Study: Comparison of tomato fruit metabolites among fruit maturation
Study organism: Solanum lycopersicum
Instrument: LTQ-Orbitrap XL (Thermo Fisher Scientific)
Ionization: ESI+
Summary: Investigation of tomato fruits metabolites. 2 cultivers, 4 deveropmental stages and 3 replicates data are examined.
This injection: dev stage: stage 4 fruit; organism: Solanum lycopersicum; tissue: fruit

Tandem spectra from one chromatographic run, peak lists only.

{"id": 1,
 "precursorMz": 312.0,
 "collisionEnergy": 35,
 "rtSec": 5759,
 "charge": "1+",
 "mz": [203.9,205.9,210.0,211.0,245.9,247.0,248.0,269.8,283.9,284.9,294.0,311.9],
 "RelativeIntensity": [11,6,5,3,35,8,16,37,100,4,10,77]}

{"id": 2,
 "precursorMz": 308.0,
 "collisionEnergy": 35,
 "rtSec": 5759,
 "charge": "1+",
 "mz": [174.8,201.9,208.0,209.0,243.9,245.1,265.8,279.9,290.1,308.0],
 "RelativeIntensity": [3,17,3,4,54,7,43,100,6,89]}

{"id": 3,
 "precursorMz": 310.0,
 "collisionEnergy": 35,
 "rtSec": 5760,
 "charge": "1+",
 "mz": [201.9,203.9,209.0,243.9,245.2,246.0,246.9,267.9,281.9,309.8],
 "RelativeIntensity": [5,11,3,18,5,34,5,45,100,89]}

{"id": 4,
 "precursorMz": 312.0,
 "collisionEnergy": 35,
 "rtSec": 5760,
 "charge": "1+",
 "mz": [155.9,203.9,246.0,247.0,248.0,249.0,269.8,283.9,294.0,295.0,311.9],
 "RelativeIntensity": [4,9,31,5,12,3,40,100,8,4,79]}

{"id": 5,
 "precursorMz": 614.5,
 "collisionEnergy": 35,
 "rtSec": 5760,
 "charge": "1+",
 "mz": [415.1,448.2,449.1,596.5,597.2],
 "RelativeIntensity": [100,4,9,3,18]}

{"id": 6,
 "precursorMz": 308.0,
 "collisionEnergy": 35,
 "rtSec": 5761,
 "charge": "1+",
 "mz": [174.9,201.9,208.0,209.0,243.9,245.0,265.9,279.9,290.1,307.9],
 "RelativeIntensity": [3,15,3,6,61,7,45,100,7,95]}

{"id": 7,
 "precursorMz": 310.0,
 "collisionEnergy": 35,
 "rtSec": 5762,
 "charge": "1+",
 "mz": [201.8,203.9,208.9,243.9,245.3,245.9,247.0,267.8,281.9,309.9],
 "RelativeIntensity": [6,10,3,18,4,38,4,43,100,93]}

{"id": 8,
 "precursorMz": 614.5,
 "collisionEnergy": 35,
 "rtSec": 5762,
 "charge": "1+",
 "mz": [415.2,448.1,449.1,596.6,597.3],
 "RelativeIntensity": [100,4,8,6,18]}

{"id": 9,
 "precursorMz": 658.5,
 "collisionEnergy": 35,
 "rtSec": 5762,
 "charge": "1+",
 "mz": [459.1,641.0],
 "RelativeIntensity": [100,20]}

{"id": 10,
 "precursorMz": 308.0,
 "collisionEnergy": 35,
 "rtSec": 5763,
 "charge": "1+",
 "mz": [201.9,208.0,209.1,243.9,245.1,265.8,279.9,290.1,308.0],
 "RelativeIntensity": [16,4,6,56,8,46,100,6,91]}

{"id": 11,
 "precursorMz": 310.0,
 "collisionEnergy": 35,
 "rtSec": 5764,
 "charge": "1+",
 "mz": [201.9,203.9,208.1,243.9,245.9,247.0,267.9,281.9,309.9],
 "RelativeIntensity": [4,12,3,18,43,5,46,100,91]}

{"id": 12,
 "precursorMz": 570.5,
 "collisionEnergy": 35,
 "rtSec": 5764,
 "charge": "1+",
 "mz": [371.1,541.4,552.5,553.2],
 "RelativeIntensity": [100,5,6,24]}
